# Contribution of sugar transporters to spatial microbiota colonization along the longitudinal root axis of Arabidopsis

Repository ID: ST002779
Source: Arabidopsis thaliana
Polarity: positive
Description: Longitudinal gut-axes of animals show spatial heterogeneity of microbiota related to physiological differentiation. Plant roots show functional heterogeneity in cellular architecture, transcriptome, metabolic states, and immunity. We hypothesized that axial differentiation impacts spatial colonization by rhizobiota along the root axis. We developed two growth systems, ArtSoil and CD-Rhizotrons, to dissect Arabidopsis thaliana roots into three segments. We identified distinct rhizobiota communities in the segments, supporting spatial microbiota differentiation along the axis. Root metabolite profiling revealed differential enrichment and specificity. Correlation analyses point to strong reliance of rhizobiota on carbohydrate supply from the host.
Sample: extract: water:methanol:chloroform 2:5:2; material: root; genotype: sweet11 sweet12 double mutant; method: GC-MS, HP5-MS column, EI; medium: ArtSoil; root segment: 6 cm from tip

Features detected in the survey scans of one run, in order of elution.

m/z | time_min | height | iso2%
383.1 | 17.10 | 3.2e3 | 18
306.1 | 17.10 | 3.0e3 | -
319.1 | 17.10 | 3.0e3 | -
142.0 | 17.10 | 3.0e3 | -
331.1 | 17.10 | 2.9e3 | -
367.1 | 17.10 | 2.5e3 | -
231.1 | 17.10 | 2.3e3 | -
395.1 | 17.10 | 2.3e3 | -
332.1 | 17.10 | 2.2e3 | -
333.1 | 17.10 | 2.2e3 | -
381.1 | 17.10 | 2.1e3 | -
434.2 | 17.10 | 2.1e3 | 19
267.0 | 17.10 | 1.7e3 | -
387.1 | 17.10 | 5.2e3 | -
394.1 | 17.10 | 4.6e3 | -
308.0 | 17.10 | 3.3e3 | -
280.0 | 17.10 | 2.0e3 | -
139.0 | 17.12 | 2.6e3 | -
114.0 | 17.12 | 2.4e3 | -
325.1 | 17.12 | 1.4e4 | -
183.1 | 17.12 | 1.4e4 | -
128.1 | 17.12 | 1.3e4 | -
100.0 | 17.12 | 7.2e3 | -
218.1 | 17.12 | 5.8e3 | -
115.0 | 17.12 | 5.6e3 | -
297.1 | 17.12 | 4.1e3 | -
516.3 | 17.12 | 4.0e3 | 23
259.1 | 17.12 | 3.6e3 | -
184.0 | 17.12 | 3.5e3 | -
274.1 | 17.12 | 3.4e3 | -
195.0 | 17.12 | 2.3e3 | -
158.0 | 17.12 | 2.3e3 | -
102.0 | 17.12 | 2.2e3 | -
232.0 | 17.12 | 2.1e3 | -
140.0 | 17.12 | 1.9e3 | -
172.0 | 17.12 | 1.9e3 | -
182.0 | 17.12 | 1.8e3 | -
260.1 | 17.12 | 1.8e3 | -
489.3 | 17.12 | 1.7e3 | -
347.1 | 17.12 | 1.7e3 | -
531.3 | 17.12 | 1.6e3 | 29
252.0 | 17.12 | 1.6e3 | -
155.0 | 17.12 | 5.1e3 | -
324.1 | 17.12 | 4.4e3 | -
210.1 | 17.12 | 4.2e3 | -
154.0 | 17.12 | 4.0e3 | -
216.0 | 17.12 | 4.0e3 | -
253.0 | 17.12 | 3.1e3 | -
488.2 | 17.12 | 3.1e3 | -
426.2 | 17.12 | 2.8e3 | 24
188.0 | 17.12 | 2.6e3 | -
219.1 | 17.12 | 2.0e3 | -
103.0 | 17.19 | 1.1e4 | -
277.1 | 17.19 | 1.7e3 | -
334.1 | 17.20 | 9.9e3 | -
172.1 | 17.20 | 4.6e3 | -
335.1 | 17.20 | 4.4e3 | -
394.1 | 17.20 | 4.1e3 | -
393.2 | 17.20 | 2.5e3 | -
365.2 | 17.20 | 2.4e3 | 24
235.0 | 17.20 | 1.8e3 | -
189.0 | 17.20 | 2.9e3 | -
305.1 | 17.20 | 2.8e3 | -
364.2 | 17.20 | 2.6e3 | -
173.1 | 17.20 | 2.0e3 | -
88.9 | 17.20 | 1.9e3 | -
336.0 | 17.20 | 1.8e3 | -
395.1 | 17.20 | 1.9e3 | 19
331.1 | 17.22 | 1.9e3 | -
145.0 | 17.29 | 1.7e3 | -
416.0 | 17.29 | 2.1e3 | -
205.0 | 17.29 | 2.0e3 | -
341.0 | 17.29 | 1.0e4 | 23
295.1 | 17.29 | 7.7e3 | 25
401.0 | 17.29 | 4.6e3 | 30
327.0 | 17.29 | 3.7e3 | -
324.9 | 17.29 | 3.3e3 | -
265.0 | 17.29 | 2.5e3 | -
369.1 | 17.29 | 2.4e3 | -
399.0 | 17.29 | 2.0e3 | -
279.0 | 17.29 | 1.6e3 | -
267.0 | 17.30 | 4.7e3 | 21
415.0 | 17.30 | 4.1e3 | -
503.1 | 17.30 | 3.0e3 | -
284.1 | 17.33 | 7.6e3 | 5
70.1 | 17.33 | 3.3e3 | -
152.1 | 17.33 | 2.9e3 | -
123.0 | 17.33 | 1.8e3 | -
331.0 | 17.38 | 2.3e3 | 28
368.1 | 17.39 | 2.8e3 | -
117.0 | 17.39 | 8.5e3 | -
116.0 | 17.39 | 4.0e3 | -
161.0 | 17.40 | 2.7e3 | -
101.0 | 17.40 | 1.7e3 | -
393.1 | 17.55 | 2.9e3 | -
98.0 | 17.58 | 3.3e3 | -
85.0 | 17.58 | 2.6e3 | -
319.1 | 17.61 | 2.6e3 | -
204.0 | 17.61 | 2.0e3 | -
291.1 | 17.61 | 1.9e3 | -
165.1 | 17.62 | 3.4e3 | -
342.1 | 17.62 | 2.2e3 | -
290.1 | 17.63 | 6.7e3 | -
205.1 | 17.63 | 2.9e3 | -
131.1 | 17.66 | 8.5e3 | -
221.1 | 17.69 | 1.0e4 | 14
295.1 | 17.69 | 4.5e3 | -
369.1 | 17.69 | 3.4e3 | 26
296.0 | 17.70 | 1.9e3 | -
203.0 | 17.77 | 1.7e3 | -
355.3 | 17.79 | 4.8e3 | -
204.1 | 17.80 | 5.5e3 | -
205.0 | 17.80 | 2.2e3 | -
299.0 | 17.82 | 1.3e4 | 16
89.0 | 17.82 | 1.8e3 | -
217.1 | 17.83 | 1.4e4 | 14
357.1 | 17.83 | 3.7e3 | -
459.1 | 17.83 | 2.2e3 | -
157.0 | 17.83 | 1.7e3 | -
314.0 | 17.83 | 1.6e3 | -
129.0 | 17.83 | 3.8e3 | -
101.0 | 17.83 | 2.0e3 | -
387.1 | 17.84 | 6.1e3 | 29
247.1 | 17.84 | 2.7e3 | -
160.0 | 17.84 | 1.7e3 | -
203.0 | 17.84 | 1.6e3 | -
158.0 | 17.91 | 1.7e3 | -
117.0 | 17.91 | 3.4e3 | -
211.0 | 17.91 | 3.1e3 | -
89.0 | 17.91 | 3.0e3 | -
186.0 | 17.91 | 2.3e3 | -
143.0 | 17.91 | 1.7e3 | -
217.1 | 17.92 | 1.5e4 | -
247.1 | 17.92 | 1.4e4 | 13
315.1 | 17.92 | 1.2e4 | 18
357.1 | 17.92 | 1.0e4 | 16
160.0 | 17.92 | 9.9e3 | -
129.1 | 17.92 | 9.9e3 | -
131.0 | 17.92 | 8.2e3 | -
133.0 | 17.92 | 7.2e3 | -
157.0 | 17.92 | 6.1e3 | -
103.0 | 17.92 | 5.2e3 | -
331.1 | 17.92 | 5.1e3 | 19
161.0 | 17.92 | 5.1e3 | -
204.1 | 17.92 | 5.0e3 | -
471.2 | 17.92 | 4.4e3 | -
101.0 | 17.92 | 3.7e3 | -
130.0 | 17.92 | 3.6e3 | -
116.0 | 17.92 | 3.1e3 | -
189.0 | 17.92 | 2.7e3 | -
205.0 | 17.92 | 2.7e3 | -
228.0 | 17.92 | 1.9e3 | -
219.1 | 17.92 | 1.8e3 | -
132.0 | 17.92 | 1.7e3 | -
191.0 | 17.92 | 6.6e3 | -
314.1 | 17.92 | 5.1e3 | -
218.1 | 17.92 | 4.1e3 | -
283.0 | 17.92 | 2.8e3 | -
407.2 | 17.92 | 2.6e3 | -
231.0 | 17.92 | 2.5e3 | -
230.0 | 17.92 | 2.4e3 | -
203.0 | 17.92 | 2.3e3 | -
105.0 | 17.92 | 2.1e3 | -
285.2 | 18.01 | 3.3e3 | 8
267.1 | 18.01 | 2.9e3 | -
417.1 | 18.02 | 1.8e3 | 20
204.0 | 18.04 | 2.8e3 | -
315.1 | 18.05 | 3.4e3 | -
357.1 | 18.05 | 2.4e3 | 21
299.1 | 18.05 | 7.9e3 | 18
387.1 | 18.05 | 7.4e3 | 22
247.0 | 18.05 | 2.9e3 | -
70.0 | 18.11 | 1.9e3 | -
129.0 | 18.11 | 6.2e3 | -
112.1 | 18.11 | 2.0e3 | -
305.1 | 18.17 | 2.6e3 | -
217.1 | 18.18 | 1.0e4 | -
375.1 | 18.18 | 2.0e3 | -
204.1 | 18.18 | 6.4e3 | -
292.1 | 18.18 | 2.9e3 | -
219.1 | 18.18 | 2.5e3 | -
239.1 | 18.21 | 4.5e3 | -
87.0 | 18.24 | 1.7e3 | -
431.1 | 18.24 | 1.2e4 | 23
295.1 | 18.24 | 1.2e4 | -
267.0 | 18.24 | 6.9e3 | 20
415.0 | 18.24 | 6.4e3 | 26
326.9 | 18.24 | 5.1e3 | 27
296.0 | 18.24 | 4.0e3 | -
325.0 | 18.24 | 3.7e3 | -
265.0 | 18.24 | 3.3e3 | -
279.0 | 18.24 | 2.4e3 | -
145.0 | 18.24 | 2.2e3 | -
339.0 | 18.24 | 2.0e3 | -
460.9 | 18.24 | 1.9e3 | 26
219.0 | 18.24 | 1.8e3 | -
489.0 | 18.24 | 1.6e3 | -
341.0 | 18.24 | 1.2e4 | 24
505.1 | 18.24 | 6.4e3 | 20
103.0 | 18.24 | 5.6e3 | -
401.0 | 18.24 | 5.2e3 | -
369.1 | 18.24 | 5.0e3 | 23
259.1 | 18.24 | 3.4e3 | 21
402.0 | 18.24 | 2.4e3 | -
297.0 | 18.24 | 2.4e3 | -
206.0 | 18.24 | 2.3e3 | -
399.0 | 18.24 | 2.2e3 | -
475.0 | 18.24 | 1.8e3 | -
191.0 | 18.25 | 1.2e4 | 24
205.1 | 18.25 | 7.3e3 | -
331.1 | 18.25 | 7.0e3 | -
307.1 | 18.25 | 4.4e3 | 19
117.0 | 18.25 | 3.6e3 | -
217.1 | 18.25 | 1.2e4 | -
204.1 | 18.25 | 5.1e3 | -
319.1 | 18.25 | 4.2e3 | 14
262.1 | 18.25 | 3.3e3 | -
305.1 | 18.25 | 3.2e3 | -
332.1 | 18.25 | 2.9e3 | -
189.0 | 18.25 | 1.9e3 | -
96.9 | 18.25 | 1.9e3 | -
421.2 | 18.25 | 3.3e3 | 25
333.1 | 18.26 | 1.9e3 | -
117.0 | 18.37 | 5.6e3 | -
132.0 | 18.37 | 3.0e3 | -
129.0 | 18.37 | 3.0e3 | -
145.0 | 18.37 | 2.3e3 | -
369.3 | 18.37 | 4.8e3 | 11
331.1 | 18.41 | 2.1e3 | -
205.0 | 18.41 | 2.2e3 | -
319.1 | 18.41 | 1.8e3 | -
307.1 | 18.42 | 2.0e3 | -
182.1 | 18.49 | 1.7e3 | -
197.0 | 18.52 | 2.3e3 | 29
318.1 | 18.56 | 1.3e4 | -
315.1 | 18.56 | 9.9e3 | 21
299.0 | 18.56 | 8.2e3 | 17
319.1 | 18.56 | 4.6e3 | -
389.1 | 18.56 | 2.6e3 | 20
388.1 | 18.56 | 2.1e3 | -
320.1 | 18.56 | 2.0e3 | -
387.1 | 18.56 | 4.7e3 | -
129.0 | 18.58 | 4.2e3 | -
201.0 | 18.58 | 1.7e3 | -
243.0 | 18.60 | 1.7e3 | -
91.0 | 18.61 | 2.2e3 | -
245.0 | 18.61 | 1.9e3 | -
221.1 | 18.63 | 1.1e4 | 15
295.1 | 18.63 | 5.7e3 | 21
369.1 | 18.64 | 3.2e3 | -
204.1 | 18.64 | 2.9e3 | -
218.0 | 18.67 | 2.8e3 | -
245.0 | 18.70 | 1.6e3 | -
129.0 | 18.72 | 4.0e3 | -
201.0 | 18.72 | 1.8e3 | -
360.1 | 18.77 | 6.2e3 | 19
205.0 | 18.77 | 5.1e3 | -
117.0 | 18.77 | 3.6e3 | -
245.1 | 18.77 | 2.9e3 | -
519.2 | 18.77 | 1.8e3 | -
201.0 | 18.77 | 1.6e3 | -
430.2 | 18.78 | 8.3e3 | 17
103.0 | 18.78 | 4.0e3 | -
401.2 | 18.78 | 2.0e3 | -
520.2 | 18.78 | 4.0e3 | 27
165.1 | 18.89 | 6.6e3 | -
166.0 | 18.89 | 1.7e3 | -
131.0 | 18.93 | 7.5e3 | -
204.1 | 18.95 | 5.0e3 | -
361.1 | 18.95 | 2.0e3 | -
215.0 | 19.01 | 2.1e3 | -
407.1 | 19.01 | 2.3e3 | 17
259.0 | 19.01 | 2.2e3 | -
243.1 | 19.01 | 2.0e3 | -
289.1 | 19.01 | 2.3e3 | -
143.0 | 19.04 | 3.6e3 | -
247.1 | 19.04 | 2.2e3 | -
230.1 | 19.04 | 1.8e3 | -
101.0 | 19.04 | 1.7e3 | -
171.0 | 19.04 | 1.6e3 | -
273.1 | 19.04 | 1.5e4 | 11
363.2 | 19.04 | 1.4e4 | 17
117.1 | 19.04 | 1.4e4 | -
191.0 | 19.04 | 1.1e4 | -
319.1 | 19.04 | 6.6e3 | 21
231.1 | 19.04 | 6.4e3 | -
103.0 | 19.04 | 5.8e3 | -
157.0 | 19.04 | 4.9e3 | -
130.0 | 19.04 | 4.6e3 | -
245.1 | 19.04 | 4.6e3 | -
257.0 | 19.04 | 4.2e3 | -
189.0 | 19.04 | 4.0e3 | -
183.0 | 19.04 | 3.7e3 | -
115.0 | 19.04 | 3.2e3 | -
229.1 | 19.04 | 3.1e3 | -
232.1 | 19.04 | 2.7e3 | -
158.9 | 19.04 | 2.2e3 | -
383.4 | 19.04 | 6.4e3 | 13
129.0 | 19.04 | 5.9e3 | -
155.1 | 19.04 | 3.3e3 | -
116.0 | 19.07 | 3.2e3 | -
161.0 | 19.07 | 2.0e3 | -
70.0 | 19.09 | 2.0e3 | -
113.1 | 19.09 | 1.8e3 | -
167.0 | 19.10 | 5.3e3 | -
71.1 | 19.10 | 2.1e3 | -
84.0 | 19.10 | 1.9e3 | -
169.0 | 19.10 | 3.3e3 | -
289.1 | 19.10 | 1.7e3 | -
361.1 | 19.11 | 9.7e3 | 20
172.1 | 19.11 | 5.3e3 | -
271.1 | 19.11 | 2.8e3 | -
243.1 | 19.11 | 2.6e3 | -
200.0 | 19.11 | 2.0e3 | -
319.1 | 19.11 | 1.9e3 | -
267.0 | 19.13 | 7.9e3 | -
205.1 | 19.13 | 4.4e3 | -
268.0 | 19.13 | 2.5e3 | -
417.0 | 19.13 | 2.4e3 | 18
475.0 | 19.13 | 2.4e3 | -
328.0 | 19.13 | 2.3e3 | -
359.0 | 19.13 | 2.1e3 | -
328.9 | 19.13 | 1.7e3 | -
341.0 | 19.13 | 1.5e4 | 27
431.1 | 19.13 | 1.1e4 | 16
504.1 | 19.13 | 9.3e3 | -
415.0 | 19.13 | 7.9e3 | -
369.1 | 19.13 | 6.9e3 | -
505.1 | 19.13 | 6.6e3 | 12
401.0 | 19.13 | 6.2e3 | -
296.1 | 19.13 | 6.1e3 | -
326.9 | 19.13 | 5.6e3 | -
265.0 | 19.13 | 5.0e3 | -
325.0 | 19.13 | 4.3e3 | -
416.0 | 19.13 | 3.8e3 | -
297.1 | 19.13 | 3.7e3 | -
399.0 | 19.13 | 3.0e3 | -
279.1 | 19.13 | 3.0e3 | -
145.0 | 19.13 | 2.7e3 | -
460.9 | 19.13 | 2.2e3 | -
325.9 | 19.13 | 2.1e3 | -
403.0 | 19.13 | 2.0e3 | -
268.9 | 19.13 | 1.8e3 | -
280.0 | 19.13 | 1.8e3 | -
266.0 | 19.13 | 1.6e3 | -
370.1 | 19.13 | 3.2e3 | -
339.0 | 19.13 | 2.6e3 | -
577.2 | 19.13 | 2.4e3 | -
489.0 | 19.13 | 2.4e3 | -
371.1 | 19.13 | 1.8e3 | -
205.1 | 19.25 | 3.5e3 | -
305.1 | 19.25 | 2.5e3 | 20
217.1 | 19.26 | 1.4e4 | 13
204.1 | 19.26 | 1.2e4 | -
175.0 | 19.26 | 3.0e3 | -
232.0 | 19.26 | 2.2e3 | -
319.1 | 19.26 | 1.9e3 | -
129.0 | 19.26 | 3.9e3 | -
130.0 | 19.26 | 2.3e3 | -
206.1 | 19.26 | 2.0e3 | -
273.1 | 19.26 | 1.7e3 | -
203.0 | 19.33 | 1.8e3 | -
371.3 | 19.34 | 7.6e3 | 12
239.1 | 19.34 | 1.9e3 | 10
267.0 | 19.46 | 2.7e3 | -
361.2 | 19.46 | 3.0e3 | 21
221.1 | 19.51 | 8.9e3 | 14
295.1 | 19.51 | 4.7e3 | -
369.1 | 19.51 | 3.3e3 | 24
340.9 | 19.51 | 2.0e3 | -
346.1 | 19.51 | 1.7e3 | -
142.1 | 19.51 | 1.6e3 | -
218.1 | 19.51 | 7.8e3 | -
246.1 | 19.51 | 6.2e3 | 14
232.1 | 19.51 | 5.0e3 | -
355.1 | 19.51 | 3.3e3 | 26
219.0 | 19.51 | 2.5e3 | -
128.0 | 19.51 | 2.3e3 | -
296.0 | 19.51 | 2.0e3 | -
373.2 | 19.51 | 1.9e3 | -
260.1 | 19.51 | 1.8e3 | -
345.1 | 19.52 | 2.9e3 | -
273.0 | 19.52 | 1.9e3 | -
117.0 | 19.58 | 6.4e3 | -
397.3 | 19.59 | 5.0e3 | 9
132.0 | 19.59 | 4.5e3 | -
145.0 | 19.59 | 3.3e3 | -
129.0 | 19.59 | 4.5e3 | -
361.2 | 19.60 | 4.4e3 | 20
129.0 | 19.64 | 7.6e3 | -
204.1 | 19.67 | 7.1e3 | -
236.0 | 19.76 | 1.6e3 | -
230.0 | 19.76 | 2.0e3 | -
201.0 | 19.77 | 1.8e3 | -
129.1 | 19.77 | 9.9e3 | -
130.0 | 19.77 | 2.3e3 | -
109.0 | 19.96 | 1.1e4 | -
185.0 | 19.96 | 5.8e3 | -
154.0 | 19.96 | 4.1e3 | -
375.1 | 19.96 | 2.5e3 | -
